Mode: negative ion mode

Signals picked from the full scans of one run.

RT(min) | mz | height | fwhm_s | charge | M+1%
8.93 | 114.930 | 4.1e0 | 21 | - | -
8.93 | 257.826 | 4.1e0 | 10 | - | -
8.94 | 782.930 | 1.1e1 | 9 | - | -
8.94 | 102.933 | 1.0e1 | 16 | - | -
8.98 | 865.289 | 1.5e1 | 12 | - | -
8.98 | 137.008 | 1.4e1 | 23 | - | -
8.98 | 250.939 | 1.1e1 | 7 | - | -
8.98 | 672.958 | 8.1e0 | 7 | - | -
9.00 | 927.308 | 8.1e0 | 12 | - | -
9.00 | 647.331 | 6.7e0 | 7 | - | -
9.01 | 256.817 | 7.7e0 | 9 | - | -
9.01 | 246.936 | 7.3e0 | 7 | - | -
9.01 | 303.793 | 7.1e0 | 14 | - | -
9.01 | 243.860 | 7.1e0 | 7 | - | -
9.01 | 322.749 | 5.1e0 | 5 | - | -
9.03 | 101.937 | 4.1e0 | 6 | - | -
9.05 | 867.297 | 8.1e0 | 6 | - | -
9.05 | 215.162 | 7.1e0 | 4 | - | -
9.05 | 812.383 | 6.1e0 | 10 | - | -
9.06 | 117.927 | 1.5e1 | 24 | - | -
9.06 | 631.998 | 9.1e0 | 7 | - | -
9.06 | 511.084 | 7.1e0 | 13 | - | -
9.06 | 114.936 | 7.1e0 | 10 | - | -
9.08 | 176.846 | 1.8e1 | 7 | - | -
9.08 | 146.936 | 8.1e0 | 8 | - | -
9.08 | 184.887 | 6.1e0 | 8 | - | -
9.10 | 143.896 | 1.7e1 | 6 | - | -
9.10 | 260.812 | 8.1e0 | 6 | - | -
9.11 | 529.070 | 1.5e1 | 9 | - | -
9.11 | 447.228 | 8.1e0 | 7 | - | -
9.11 | 657.035 | 7.2e0 | 9 | - | -
9.11 | 136.895 | 5.6e0 | 11 | - | -
9.13 | 146.901 | 2.1e1 | 15 | - | -
9.13 | 265.145 | 4.1e0 | 6 | - | -
9.15 | 102.952 | 1.3e1 | 17 | - | -
9.17 | 143.901 | 1.1e1 | 7 | - | -
9.17 | 148.897 | 1.1e1 | 9 | - | -
9.17 | 680.020 | 8.1e0 | 6 | - | -
9.17 | 626.992 | 7.1e0 | 6 | - | -
9.17 | 501.126 | 3.0e0 | 9 | - | -
9.18 | 178.846 | 1.1e1 | 6 | - | -
9.18 | 631.981 | 1.0e1 | 4 | - | -
9.18 | 778.912 | 9.1e0 | 7 | - | -
9.20 | 112.985 | 1.1e1 | 7 | - | -
9.20 | 368.974 | 9.1e0 | 11 | - | -
9.20 | 533.069 | 7.1e0 | 9 | - | -
9.20 | 180.938 | 3.0e0 | 7 | - | -
9.22 | 221.157 | 1.8e1 | 9 | - | -
9.23 | 693.335 | 1.3e1 | 14 | - | -
9.23 | 140.897 | 1.3e1 | 33 | - | -
9.23 | 318.747 | 8.1e0 | 9 | - | -
9.23 | 136.888 | 8.1e0 | 7 | - | -
9.23 | 294.186 | 5.1e0 | 5 | - | -
9.25 | 304.785 | 8.1e0 | 5 | - | -
9.25 | 217.835 | 5.7e0 | 9 | - | -
9.25 | 129.936 | 5.1e0 | 7 | - | -
9.27 | 145.898 | 1.5e1 | 18 | - | -
9.27 | 190.887 | 1.1e1 | 32 | - | -
9.27 | 134.896 | 8.1e0 | 6 | - | -
9.28 | 221.153 | 1.9e1 | 15 | - | -
9.28 | 178.835 | 1.4e1 | 8 | - | -
9.28 | 103.918 | 7.6e0 | 14 | - | -
9.28 | 263.814 | 5.1e0 | 7 | - | -
9.30 | 100.933 | 1.8e1 | 34 | - | -
9.30 | 167.973 | 6.1e0 | 13 | - | -
9.32 | 143.897 | 1.8e1 | 11 | - | -
9.32 | 166.886 | 5.1e0 | 15 | - | -
9.34 | 137.006 | 1.4e1 | 6 | - | -
9.34 | 104.932 | 6.1e0 | 18 | - | -
9.35 | 229.173 | 4.1e0 | 9 | - | -
9.37 | 270.868 | 1.1e1 | 9 | - | -
9.37 | 172.864 | 6.9e0 | 8 | - | -
9.39 | 176.854 | 1.6e1 | 13 | - | -
9.39 | 134.893 | 1.1e1 | 23 | - | -
9.39 | 118.928 | 9.1e0 | 11 | - | -
9.42 | 180.850 | 1.2e1 | 9 | - | -
9.42 | 187.888 | 7.1e0 | 6 | - | -
9.44 | 178.844 | 1.5e1 | 6 | - | -
9.44 | 175.869 | 4.1e0 | 8 | - | -
9.45 | 148.901 | 1.2e1 | 14 | - | -
9.45 | 307.784 | 7.1e0 | 12 | - | -
9.47 | 216.832 | 6.1e0 | 10 | - | -
9.47 | 310.787 | 5.3e0 | 6 | - | -
9.47 | 166.886 | 5.1e0 | 15 | - | -
9.47 | 349.198 | 4.1e0 | 8 | - | -
9.47 | 249.806 | 4.1e0 | 7 | - | -
9.49 | 143.898 | 2.0e1 | 37 | - | -
9.49 | 102.948 | 1.1e1 | 6 | - | -
9.49 | 190.893 | 8.9e0 | 9 | - | -
9.51 | 449.232 | 1.7e1 | 7 | - | -
9.51 | 219.837 | 6.1e0 | 9 | - | -
9.51 | 167.880 | 5.1e0 | 13 | - | -
9.52 | 246.854 | 1.2e1 | 9 | - | -
9.52 | 187.884 | 5.1e0 | 8 | - | -
9.54 | 262.816 | 9.1e0 | 8 | - | -
9.54 | 240.861 | 6.1e0 | 14 | - | -
9.57 | 117.926 | 1.2e1 | 8 | - | -
9.59 | 174.860 | 1.2e1 | 6 | - | -
9.61 | 246.937 | 9.1e0 | 13 | - | -
9.62 | 167.967 | 7.1e0 | 10 | - | -
9.62 | 136.888 | 6.1e0 | 10 | - | -
9.64 | 104.929 | 5.6e0 | 5 | - | -
9.66 | 174.865 | 1.4e1 | 10 | - | -
9.66 | 301.776 | 5.1e0 | 8 | - | -
9.66 | 316.876 | 4.1e0 | 8 | - | -
9.68 | 270.861 | 1.0e1 | 15 | - | -
9.68 | 112.985 | 9.1e0 | 38 | - | -
9.68 | 114.933 | 5.1e0 | 11 | - | -
9.69 | 137.008 | 1.4e1 | 4 | - | -
9.69 | 134.897 | 7.9e0 | 8 | - | -
9.71 | 176.856 | 1.2e1 | 16 | - | -
9.71 | 101.967 | 7.8e0 | 30 | - | -
9.71 | 187.889 | 6.1e0 | 10 | - | -
9.71 | 243.855 | 5.1e0 | 6 | - | -
9.73 | 175.878 | 5.1e0 | 8 | - | -
9.76 | 136.893 | 1.1e1 | 7 | - | -
9.76 | 188.886 | 6.1e0 | 9 | - | -
9.79 | 174.859 | 1.2e1 | 13 | - | -
9.79 | 236.863 | 4.1e0 | 7 | - | -
9.81 | 117.927 | 1.5e1 | 14 | - | -
9.81 | 134.893 | 8.6e0 | 5 | - | -
9.83 | 103.921 | 6.1e0 | 18 | - | -
9.85 | 140.899 | 1.5e1 | 17 | - | -
9.85 | 145.896 | 1.2e1 | 11 | - | -
9.85 | 146.933 | 9.8e0 | 15 | - | -
9.86 | 176.848 | 1.9e1 | 7 | - | -
9.86 | 118.928 | 1.1e1 | 8 | - | -
9.86 | 202.887 | 1.1e1 | 7 | - | -
9.88 | 178.837 | 1.2e1 | 7 | - | -
9.90 | 104.932 | 5.6e0 | 9 | - | -
9.90 | 125.929 | 5.1e0 | 8 | - | -
9.91 | 300.786 | 8.0e0 | 6 | - | -
9.93 | 148.902 | 1.0e1 | 6 | - | -
9.93 | 302.783 | 9.0e0 | 9 | - | -
9.93 | 144.928 | 7.3e0 | 15 | - | -
9.95 | 142.895 | 1.6e1 | 8 | - | -
9.95 | 249.145 | 3.0e0 | 8 | - | -
9.96 | 240.865 | 1.0e1 | 11 | - | -
9.96 | 136.890 | 7.1e0 | 8 | - | -
9.98 | 178.842 | 1.4e1 | 12 | - | -
9.98 | 250.944 | 6.1e0 | 6 | - | -
10.02 | 270.862 | 6.6e0 | 6 | - | -
10.02 | 104.928 | 5.1e0 | 8 | - | -
10.02 | 306.781 | 4.1e0 | 9 | - | -
10.05 | 174.863 | 1.8e1 | 13 | - | -
10.05 | 255.178 | 3.0e0 | 10 | - | -
10.07 | 136.894 | 6.6e0 | 8 | - | -
10.08 | 305.790 | 7.1e0 | 6 | - | -
10.13 | 202.891 | 9.6e0 | 8 | - | -
10.15 | 161.895 | 2.2e1 | 7 | - | -
10.15 | 146.936 | 1.1e1 | 6 | - | -
10.17 | 146.897 | 2.2e1 | 4 | - | -
10.17 | 344.857 | 7.1e0 | 6 | - | -
10.19 | 199.848 | 7.1e0 | 12 | - | -
10.22 | 178.846 | 1.5e1 | 4 | - | -
10.22 | 260.816 | 7.1e0 | 9 | - | -
10.22 | 190.930 | 6.1e0 | 17 | - | -
10.24 | 217.821 | 3.0e0 | 6 | - | -
10.25 | 202.894 | 1.2e1 | 7 | - | -
10.25 | 258.824 | 1.0e1 | 7 | - | -
10.25 | 118.924 | 8.3e0 | 6 | - | -
10.25 | 722.342 | 5.1e0 | 11 | - | -
10.27 | 137.007 | 1.3e1 | 9 | - | -
10.27 | 112.983 | 8.3e0 | 13 | - | -
10.27 | 318.753 | 5.1e0 | 11 | - | -
10.29 | 158.890 | 2.2e1 | 7 | - | -
10.29 | 102.944 | 1.8e1 | 9 | - | -
10.29 | 134.894 | 1.3e1 | 28 | - | -
10.32 | 140.898 | 1.7e1 | 9 | - | -
10.32 | 675.373 | 1.3e1 | 7 | 1 | 54
10.32 | 190.890 | 1.0e1 | 7 | - | -
10.32 | 181.894 | 5.1e0 | 7 | - | -
10.34 | 174.859 | 1.3e1 | 11 | - | -
10.34 | 240.861 | 1.2e1 | 12 | - | -
10.34 | 304.783 | 5.1e0 | 4 | - | -
10.34 | 103.926 | 4.1e0 | 11 | - | -
10.36 | 143.895 | 1.3e1 | 8 | - | -
10.36 | 330.976 | 6.1e0 | 8 | - | -
10.36 | 318.800 | 4.1e0 | 8 | - | -
10.39 | 143.899 | 1.3e1 | 23 | - | -
10.39 | 342.853 | 7.1e0 | 10 | - | -
10.41 | 184.891 | 8.1e0 | 12 | - | -
10.41 | 104.928 | 5.1e0 | 13 | - | -
10.41 | 220.826 | 4.6e0 | 13 | - | -
10.42 | 137.005 | 1.2e1 | 6 | - | -
10.42 | 243.808 | 5.1e0 | 12 | - | -
10.44 | 117.928 | 1.5e1 | 17 | - | -
10.44 | 137.010 | 1.0e1 | 17 | - | -
10.44 | 574.186 | 6.1e0 | 8 | - | -
10.44 | 229.176 | 4.1e0 | 16 | - | -
10.46 | 148.901 | 1.1e1 | 26 | - | -
10.46 | 114.933 | 4.3e0 | 11 | - | -
10.47 | 344.862 | 8.1e0 | 15 | - | -
10.47 | 101.933 | 4.1e0 | 5 | - | -
10.49 | 142.890 | 1.3e1 | 8 | - | -
10.49 | 176.849 | 1.1e1 | 11 | - | -
10.51 | 593.269 | 1.6e1 | 11 | 1 | 31
10.51 | 270.864 | 1.2e1 | 12 | - | -
10.51 | 112.986 | 1.0e1 | 8 | - | -
10.54 | 103.920 | 6.1e0 | 16 | - | -
10.54 | 163.889 | 5.1e0 | 8 | - | -
10.56 | 101.965 | 8.1e0 | 8 | - | -
10.59 | 102.964 | 1.5e1 | 8 | - | -
10.63 | 136.890 | 8.1e0 | 8 | - | -
10.63 | 146.938 | 8.1e0 | 12 | - | -
10.66 | 202.896 | 1.1e1 | 8 | - | -
10.66 | 113.933 | 4.1e0 | 9 | - | -
10.70 | 146.895 | 2.2e1 | 23 | - | -
10.70 | 246.861 | 6.1e0 | 10 | - | -
10.71 | 148.907 | 1.2e1 | 6 | - | -
10.71 | 339.197 | 1.0e1 | 9 | - | -
10.73 | 418.964 | 7.1e0 | 9 | - | -
10.73 | 181.888 | 4.1e0 | 7 | - | -
10.75 | 118.926 | 1.5e1 | 31 | - | -
10.75 | 154.949 | 4.1e0 | 7 | - | -
10.76 | 246.936 | 4.1e0 | 8 | - | -
10.80 | 201.891 | 9.1e0 | 8 | - | -
10.80 | 485.276 | 8.1e0 | 10 | - | -
10.81 | 145.903 | 7.1e0 | 8 | - | -
10.81 | 184.892 | 5.1e0 | 9 | - | -
10.83 | 134.891 | 1.0e1 | 7 | - | -
10.83 | 199.851 | 8.1e0 | 8 | - | -
10.83 | 114.937 | 6.1e0 | 10 | - | -
10.83 | 101.930 | 5.1e0 | 10 | - | -
10.83 | 216.827 | 5.0e0 | 11 | - | -
10.87 | 167.967 | 5.1e0 | 8 | - | -
10.88 | 158.891 | 2.1e1 | 18 | - | -
10.90 | 174.862 | 1.5e1 | 47 | - | -
10.90 | 136.889 | 8.1e0 | 13 | - | -
10.92 | 172.865 | 5.1e0 | 8 | - | -
10.95 | 243.855 | 8.1e0 | 9 | - | -
10.97 | 501.137 | 7.1e0 | 7 | - | -
10.98 | 144.893 | 2.0e1 | 7 | - | -
10.98 | 148.900 | 9.1e0 | 8 | - | -
10.98 | 114.934 | 7.1e0 | 14 | - | -
10.98 | 163.889 | 5.1e0 | 9 | - | -
11.00 | 101.969 | 9.1e0 | 9 | - | -
11.04 | 134.894 | 1.2e1 | 19 | - | -
11.05 | 158.892 | 1.9e1 | 12 | - | -
11.05 | 112.987 | 1.1e1 | 28 | - | -
11.05 | 201.893 | 7.1e0 | 7 | - | -
11.07 | 167.874 | 8.1e0 | 10 | - | -
11.09 | 256.824 | 7.1e0 | 9 | - | -
11.12 | 117.925 | 1.8e1 | 12 | - | -
11.12 | 485.290 | 1.3e1 | 10 | - | -
11.12 | 145.900 | 9.1e0 | 13 | - | -
11.12 | 144.922 | 6.1e0 | 8 | - | -
11.14 | 238.870 | 7.1e0 | 15 | - | -
11.15 | 260.808 | 1.0e1 | 10 | - | -
11.17 | 102.953 | 1.2e1 | 9 | - | -
11.17 | 148.899 | 8.1e0 | 15 | - | -
11.17 | 340.853 | 5.1e0 | 5 | - | -
11.21 | 504.313 | 2.1e1 | 5 | - | -
11.21 | 259.820 | 7.7e0 | 7 | - | -
11.22 | 344.854 | 1.0e1 | 6 | - | -
11.22 | 202.897 | 8.1e0 | 6 | - | -
11.22 | 271.232 | 6.1e0 | 8 | - | -
11.24 | 136.894 | 8.1e0 | 12 | - | -
11.26 | 143.897 | 1.7e1 | 18 | - | -
11.26 | 104.933 | 5.1e0 | 8 | - | -
11.26 | 189.851 | 4.1e0 | 7 | - | -
11.27 | 261.830 | 9.1e0 | 8 | - | -
11.27 | 217.826 | 4.1e0 | 8 | - | -
11.29 | 140.900 | 1.3e1 | 34 | - | -
11.29 | 551.175 | 4.1e0 | 8 | - | -
11.31 | 118.926 | 1.4e1 | 18 | - | -
11.31 | 112.984 | 1.0e1 | 7 | - | -
11.32 | 202.896 | 1.1e1 | 4 | - | -
11.32 | 137.006 | 1.0e1 | 12 | - | -
11.34 | 260.816 | 7.1e0 | 9 | - | -
11.34 | 136.897 | 7.1e0 | 5 | - | -
11.34 | 102.970 | 5.1e0 | 7 | - | -
11.36 | 144.925 | 1.2e1 | 11 | - | -
11.36 | 501.123 | 7.1e0 | 7 | - | -
11.39 | 142.885 | 1.6e1 | 7 | - | -
11.39 | 125.929 | 5.2e0 | 12 | - | -
11.41 | 100.931 | 2.0e1 | 7 | - | -
11.41 | 265.144 | 1.8e1 | 14 | - | -
11.41 | 260.820 | 7.8e0 | 7 | - | -
11.43 | 117.929 | 1.6e1 | 8 | - | -
11.43 | 176.846 | 1.5e1 | 11 | - | -
11.44 | 148.902 | 1.0e1 | 6 | - | -
11.44 | 167.972 | 5.9e0 | 13 | - | -
11.51 | 148.899 | 1.2e1 | 8 | - | -
11.51 | 165.897 | 3.0e0 | 9 | - | -
11.53 | 114.933 | 1.0e1 | 14 | - | -
11.55 | 112.984 | 1.0e1 | 19 | - | -
11.55 | 258.810 | 5.1e0 | 8 | - | -
11.56 | 158.892 | 2.0e1 | 28 | - | -
11.56 | 102.965 | 1.1e1 | 10 | - | -
11.56 | 240.857 | 6.1e0 | 6 | - | -
11.58 | 202.883 | 5.5e0 | 9 | - | -
11.58 | 101.932 | 4.1e0 | 12 | - | -
11.60 | 169.875 | 1.0e1 | 5 | - | -
11.61 | 117.925 | 1.7e1 | 12 | - | -
11.61 | 144.889 | 1.6e1 | 9 | - | -
11.61 | 146.941 | 6.1e0 | 10 | - | -
11.63 | 201.886 | 1.0e1 | 8 | - | -
11.65 | 129.933 | 7.1e0 | 10 | - | -
11.66 | 136.896 | 1.1e1 | 14 | - | -
11.66 | 266.150 | 9.1e0 | 7 | - | -
11.66 | 154.947 | 6.1e0 | 10 | - | -
11.68 | 146.899 | 1.8e1 | 10 | - | -
11.68 | 102.950 | 8.1e0 | 5 | - | -
11.68 | 145.896 | 8.1e0 | 18 | - | -
11.68 | 169.878 | 7.1e0 | 15 | - | -
11.68 | 199.844 | 5.1e0 | 6 | - | -
11.72 | 342.846 | 7.1e0 | 16 | - | -
11.72 | 271.865 | 5.1e0 | 9 | - | -
11.73 | 144.894 | 1.5e1 | 6 | - | -
11.73 | 450.259 | 6.1e0 | 6 | - | -
11.77 | 174.864 | 1.4e1 | 12 | - | -
11.78 | 159.890 | 2.1e1 | 6 | - | -
11.78 | 260.826 | 7.1e0 | 8 | - | -
11.78 | 103.921 | 4.1e0 | 17 | - | -
11.80 | 117.930 | 1.5e1 | 19 | - | -
11.80 | 118.925 | 1.2e1 | 8 | - | -
11.80 | 180.836 | 5.1e0 | 6 | - | -
11.82 | 144.888 | 1.7e1 | 8 | - | -
11.85 | 337.207 | 1.0e1 | 9 | - | -
11.85 | 178.887 | 6.8e0 | 17 | - | -
11.85 | 145.972 | 3.0e0 | 9 | - | -
11.87 | 161.893 | 2.0e1 | 26 | - | -
11.87 | 270.863 | 1.0e1 | 12 | - | -
11.87 | 102.931 | 8.5e0 | 15 | - | -
11.90 | 136.892 | 9.1e0 | 16 | - | -
11.94 | 174.859 | 1.3e1 | 7 | - | -
11.95 | 156.895 | 2.1e1 | 73 | - | -
11.95 | 101.927 | 5.1e0 | 7 | - | -
11.97 | 158.894 | 2.3e1 | 7 | - | -
11.97 | 145.898 | 1.0e1 | 9 | - | -
12.00 | 176.853 | 1.5e1 | 14 | - | -
12.00 | 125.930 | 9.1e0 | 3 | - | -
12.00 | 101.968 | 8.8e0 | 13 | - | -
12.02 | 271.229 | 7.1e0 | 4 | - | -
12.04 | 158.890 | 1.6e1 | 19 | - | -
12.04 | 199.849 | 6.1e0 | 10 | - | -
12.06 | 161.890 | 2.1e1 | 13 | - | -
12.06 | 104.929 | 6.1e0 | 9 | - | -
12.09 | 117.928 | 1.5e1 | 24 | - | -
12.09 | 176.891 | 5.2e0 | 10 | - | -
12.09 | 190.926 | 3.3e0 | 10 | - | -
12.11 | 144.889 | 1.9e1 | 7 | - | -
12.11 | 246.855 | 9.1e0 | 8 | - | -
12.11 | 125.898 | 5.1e0 | 7 | - | -
12.12 | 541.326 | 2.0e1 | 6 | - | -
12.12 | 169.876 | 9.1e0 | 6 | - | -
12.14 | 248.940 | 3.0e0 | 6 | - | -
12.16 | 344.854 | 9.0e0 | 13 | - | -
12.17 | 297.151 | 7.1e0 | 10 | - | -
12.23 | 401.803 | 4.1e0 | 7 | - | -
12.26 | 112.986 | 1.4e1 | 20 | - | -
12.26 | 118.928 | 1.3e1 | 10 | - | -
12.26 | 246.852 | 1.2e1 | 7 | - | -
12.26 | 190.929 | 4.1e0 | 8 | - | -
12.29 | 143.899 | 1.4e1 | 9 | - | -
12.29 | 199.854 | 6.1e0 | 8 | - | -
12.33 | 114.934 | 7.1e0 | 6 | - | -
12.34 | 145.897 | 8.2e0 | 5 | - | -
12.34 | 240.866 | 7.1e0 | 10 | - | -
12.34 | 167.877 | 5.1e0 | 5 | - | -
12.38 | 144.924 | 1.0e1 | 6 | - | -
12.40 | 169.881 | 7.3e0 | 12 | - | -
12.41 | 137.008 | 1.3e1 | 21 | - | -
12.41 | 146.939 | 1.0e1 | 14 | - | -
12.43 | 161.893 | 1.6e1 | 10 | - | -
12.45 | 202.891 | 7.1e0 | 9 | - | -
12.45 | 172.869 | 5.1e0 | 7 | - | -
12.46 | 190.924 | 4.2e0 | 10 | - | -
12.50 | 159.890 | 1.8e1 | 10 | - | -
12.50 | 593.151 | 9.1e0 | 8 | - | -
12.50 | 198.897 | 8.7e0 | 20 | - | -
12.50 | 142.880 | 5.1e0 | 7 | - | -
12.52 | 112.983 | 1.8e1 | 9 | - | -
12.52 | 176.855 | 1.7e1 | 12 | - | -
12.52 | 136.894 | 9.1e0 | 7 | - | -
12.52 | 199.850 | 4.7e0 | 8 | - | -
12.53 | 146.898 | 1.6e1 | 7 | - | -
12.53 | 140.900 | 9.1e0 | 12 | - | -
12.53 | 134.891 | 7.1e0 | 8 | - | -
12.57 | 190.890 | 7.1e0 | 16 | - | -
12.57 | 188.877 | 5.1e0 | 13 | - | -
12.60 | 134.895 | 1.5e1 | 7 | - | -
12.60 | 101.969 | 1.0e1 | 18 | - | -
12.62 | 144.926 | 6.2e0 | 9 | - | -
12.62 | 518.973 | 4.9e0 | 7 | - | -
12.62 | 245.852 | 4.1e0 | 7 | - | -
12.65 | 160.889 | 2.1e1 | 12 | - | -
12.65 | 112.986 | 1.9e1 | 27 | - | -
12.65 | 117.929 | 1.5e1 | 12 | - | -
12.65 | 145.969 | 5.1e0 | 8 | - | -
12.69 | 161.892 | 2.0e1 | 19 | - | -
12.69 | 316.758 | 3.0e0 | 7 | - | -
12.70 | 137.009 | 1.1e1 | 9 | - | -
12.70 | 154.946 | 7.1e0 | 16 | - | -
12.70 | 136.896 | 6.1e0 | 7 | - | -
12.72 | 159.895 | 2.2e1 | 11 | - | -
12.72 | 148.895 | 7.1e0 | 8 | - | -
12.74 | 118.926 | 1.0e1 | 9 | - | -
12.75 | 296.785 | 5.1e0 | 7 | - | -
